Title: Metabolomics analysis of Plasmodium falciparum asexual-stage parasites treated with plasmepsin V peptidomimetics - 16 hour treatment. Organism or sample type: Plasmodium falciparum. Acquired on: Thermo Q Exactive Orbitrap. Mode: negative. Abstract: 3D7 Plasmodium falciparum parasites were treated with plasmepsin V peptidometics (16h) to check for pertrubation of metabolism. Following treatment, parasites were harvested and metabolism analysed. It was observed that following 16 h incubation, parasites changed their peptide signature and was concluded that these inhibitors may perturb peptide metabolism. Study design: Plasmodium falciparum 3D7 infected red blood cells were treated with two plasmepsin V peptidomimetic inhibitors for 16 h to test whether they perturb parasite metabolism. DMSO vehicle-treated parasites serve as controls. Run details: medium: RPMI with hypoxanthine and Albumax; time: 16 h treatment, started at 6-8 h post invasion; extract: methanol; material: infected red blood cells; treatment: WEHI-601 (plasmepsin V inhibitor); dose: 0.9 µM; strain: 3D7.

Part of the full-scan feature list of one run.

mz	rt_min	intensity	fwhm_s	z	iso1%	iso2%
340.059	13.36	6.3e4	19	-	-	-
511.958	13.36	4.6e4	13	-	-	-
245.078	13.37	6.9e4	15	-	-	-
134.048	13.39	1.0e5	14	-	-	-
172.917	13.39	9.7e4	31	-	-	-
156.952	13.39	7.1e4	32	-	-	-
467.995	13.39	5.2e4	13	-	-	-
489.972	13.39	4.6e4	13	-	-	-
405.994	13.41	8.9e4	13	-	-	-
693.121	13.41	4.3e4	11	-	-	-
384.012	13.42	1.9e5	13	1	17	-
617.356	13.42	1.0e5	18	1	30	-
233.103	13.42	6.0e4	180	-	-	-
154.062	13.42	5.8e4	38	-	-	-
402.014	13.42	5.2e4	11	-	-	-
260.071	13.44	2.0e5	16	-	-	-
220.887	13.45	1.8e5	25	-	-	-
1009.170	13.45	7.2e4	11	1	45	-
200.998	13.45	5.5e4	15	-	-	-
123.902	13.47	2.0e5	180	-	-	-
724.080	13.49	1.3e5	13	1	32	-
242.067	13.49	6.0e4	10	-	-	-
562.036	13.50	2.2e5	13	-	-	-
125.900	13.50	1.5e5	135	-	-	-
647.388	13.50	1.1e5	11	1	38	-
215.033	13.50	6.9e4	19	-	-	-
762.035	13.50	5.7e4	12	-	-	-
1031.149	13.50	5.7e4	11	-	-	-
154.916	13.50	4.4e4	11	-	-	-
166.023	13.52	2.0e5	83	-	-	-
740.052	13.52	1.9e5	13	1	27	20
756.025	13.52	9.8e4	11	-	-	-
873.193	13.52	6.7e4	12	1	37	-
248.033	13.53	5.6e4	16	-	-	-
578.010	13.55	2.5e5	12	1	20	-
993.659	13.55	6.0e4	8	2	82	-
211.084	13.55	5.3e4	13	-	-	-
778.009	13.55	4.8e4	12	-	-	-
195.036	13.57	9.7e4	18	-	-	-
882.139	13.57	9.1e4	10	-	-	-
722.044	13.58	8.6e4	11	-	-	-
866.166	13.58	6.2e4	10	-	-	-
147.030	13.58	5.7e4	44	-	-	-
324.992	13.58	5.1e4	9	-	-	-
243.046	13.60	7.5e4	12	-	-	-
236.861	13.60	4.7e4	16	-	-	-
259.021	13.61	1.0e5	11	-	-	-
858.164	13.61	7.7e4	7	-	-	-
435.136	13.61	6.6e4	15	-	-	-
844.185	13.63	2.2e5	11	1	37	-
576.032	13.63	1.0e5	8	-	-	-
233.007	13.63	6.6e4	12	-	-	-
274.994	13.63	4.9e4	10	-	-	-
156.908	13.63	4.8e4	10	-	-	-
758.023	13.63	4.6e4	14	-	-	-
340.966	13.63	4.6e4	6	-	-	-
350.103	13.63	4.4e4	9	-	-	-
276.986	13.65	1.2e5	9	-	-	-
918.115	13.65	7.2e4	7	-	-	-
256.236	13.65	6.2e4	19	-	-	-
278.984	13.65	6.1e4	7	-	-	-
363.151	13.65	6.0e4	12	-	-	-
392.160	13.65	5.4e4	8	-	-	-
736.036	13.66	1.7e5	10	1	33	44
720.063	13.66	1.5e5	10	1	27	56
237.029	13.66	7.0e4	11	-	-	-
255.005	13.68	2.8e5	11	-	-	-
391.109	13.68	8.7e4	13	-	-	-
231.099	13.68	7.2e4	14	-	-	-
292.961	13.68	6.8e4	8	-	-	-
328.938	13.68	5.4e4	7	-	-	-
103.999	13.68	5.2e4	61	-	-	-
261.012	13.68	4.8e4	9	-	-	-
224.056	13.69	1.8e5	20	-	-	-
135.895	13.69	9.7e4	17	-	-	-
241.028	13.69	8.9e4	9	-	-	-
270.981	13.69	6.1e4	9	-	-	-
195.027	13.69	5.9e4	14	-	-	-
284.268	13.69	4.5e4	158	-	-	-
132.900	13.69	4.5e4	7	-	-	-
118.952	13.69	4.4e4	12	-	-	-
94.925	13.71	1.4e5	4	-	-	-
257.002	13.71	1.4e5	10	-	-	-
253.010	13.71	1.1e5	10	-	-	-
312.963	13.71	8.7e4	9	-	-	-
314.960	13.71	6.5e4	6	-	-	-
268.984	13.72	1.2e5	13	-	-	-
163.061	13.72	1.0e5	17	-	-	-
195.022	13.72	8.6e4	9	-	-	-
347.120	13.72	6.7e4	13	-	-	-
424.870	13.72	6.6e4	9	-	-	-
181.046	13.72	5.4e4	10	-	-	-
230.840	13.72	4.7e4	4	-	-	-
402.871	13.72	4.4e4	9	-	-	-
166.044	13.74	9.2e4	11	-	-	-
181.088	13.74	8.7e4	18	-	-	-
290.982	13.76	2.7e5	11	-	-	-
491.309	13.76	1.6e5	47	-	-	-
385.116	13.76	8.1e4	7	-	-	-
371.137	13.76	7.1e4	12	-	-	-
488.236	13.76	6.3e4	11	-	-	-
399.128	13.77	2.0e5	9	-	-	-
160.842	13.77	1.9e5	5	-	-	-
162.839	13.77	1.8e5	4	-	-	-
401.126	13.77	1.0e5	7	-	-	-
171.006	13.77	9.8e4	14	-	-	-
226.816	13.77	6.8e4	9	-	-	-
442.841	13.77	6.4e4	5	-	-	-
101.024	13.77	5.3e4	5	-	-	-
256.095	13.77	4.9e4	6	-	-	-
294.976	13.77	4.9e4	11	-	-	-
189.052	13.77	4.6e4	17	-	-	-
217.027	13.79	2.7e5	14	-	-	-
292.978	13.79	1.8e5	10	-	-	-
364.914	13.79	1.7e5	9	-	-	-
350.937	13.79	1.2e5	9	-	-	-
348.940	13.79	1.1e5	9	-	-	-
368.909	13.79	7.6e4	8	-	-	-
438.846	13.79	6.3e4	9	-	-	-
422.872	13.79	5.3e4	7	-	-	-
318.096	13.80	2.8e5	15	-	-	-
366.911	13.80	2.0e5	11	-	-	-
217.077	13.80	1.3e5	15	-	-	-
302.746	13.80	9.3e4	12	-	-	-
440.843	13.80	8.8e4	9	-	-	-
426.867	13.80	5.8e4	7	-	-	-
374.682	13.80	5.2e4	14	-	-	-
275.007	13.80	5.1e4	8	-	-	-
219.074	13.80	4.9e4	11	-	-	-
217.013	13.82	1.7e5	6	-	-	-
430.043	13.82	8.6e4	13	-	-	-
294.070	13.82	7.1e4	6	-	-	-
298.753	13.82	6.8e4	14	-	-	-
219.010	13.82	6.7e4	10	-	-	-
228.813	13.82	4.6e4	8	-	-	-
455.125	13.82	4.4e4	7	-	-	-
305.045	13.84	1.8e5	20	-	-	-
219.087	13.84	9.8e4	6	-	-	-
219.068	13.84	9.8e4	10	-	-	-
240.793	13.84	9.6e4	11	-	-	-
196.064	13.84	8.3e4	15	-	-	-
96.959	13.84	6.8e4	14	-	-	-
195.086	13.84	6.6e4	6	-	-	-
170.855	13.84	5.2e4	8	-	-	-
96.967	13.85	2.1e5	6	-	-	-
168.858	13.85	1.6e5	16	-	-	-
136.863	13.85	1.4e5	34	-	-	-
166.861	13.85	1.2e5	15	-	-	-
244.788	13.85	8.8e4	17	-	-	-
149.009	13.85	8.4e4	8	-	-	-
334.072	13.85	6.1e4	13	-	-	-
509.080	13.85	6.0e4	6	-	-	-
376.680	13.85	5.4e4	8	-	-	-
304.744	13.85	5.2e4	8	-	-	-
316.723	13.87	2.6e5	15	-	-	-
507.082	13.87	1.5e5	11	-	-	-
242.790	13.87	1.5e5	14	-	-	-
471.105	13.87	1.4e5	18	1	16	-
292.073	13.87	1.4e5	13	-	-	-
209.067	13.87	1.3e5	13	-	-	-
228.064	13.87	1.1e5	11	-	-	-
126.904	13.87	9.9e4	13	-	-	-
319.990	13.87	7.7e4	15	-	-	-
242.080	13.87	7.3e4	9	-	-	-
321.987	13.87	6.8e4	9	-	-	-
146.867	13.87	6.8e4	5	-	-	-
128.901	13.87	6.5e4	14	-	-	-
350.103	13.87	6.3e4	5	-	-	-
450.612	13.87	5.8e4	5	-	-	-
318.720	13.88	1.9e5	16	-	-	-
189.088	13.88	1.7e5	16	-	-	-
314.726	13.88	1.1e5	14	-	-	-
392.653	13.88	1.0e5	11	-	-	-
320.717	13.88	9.7e4	13	-	-	-
96.922	13.88	7.0e4	10	-	-	-
394.650	13.88	7.0e4	10	-	-	-
482.559	13.88	6.2e4	11	-	-	-
412.031	13.88	5.4e4	10	-	-	-
395.919	13.88	5.0e4	8	-	-	-
136.892	13.90	2.4e5	37	-	-	-
300.749	13.90	1.1e5	15	-	-	-
96.963	13.90	1.0e5	5	-	-	-
99.970	13.90	6.6e4	16	-	-	-
144.870	13.90	5.9e4	8	-	-	-
332.697	13.91	2.3e5	15	-	-	-
256.767	13.91	1.7e5	14	-	-	-
285.046	13.91	1.2e5	9	-	-	-
348.987	13.91	1.1e5	16	-	-	-
207.068	13.91	7.0e4	9	-	-	-
466.586	13.91	6.9e4	9	-	-	-
410.625	13.91	6.1e4	7	-	-	-
266.044	13.91	5.7e4	12	-	-	-
447.142	13.91	4.5e4	7	-	-	-
286.911	13.91	4.4e4	7	-	-	-
182.835	13.93	2.5e5	14	-	-	-
260.761	13.93	1.9e5	13	-	-	-
186.829	13.93	1.4e5	12	-	-	-
210.932	13.93	1.1e5	9	-	-	-
89.024	13.93	8.2e4	18	-	-	-
262.759	13.93	7.1e4	9	-	-	-
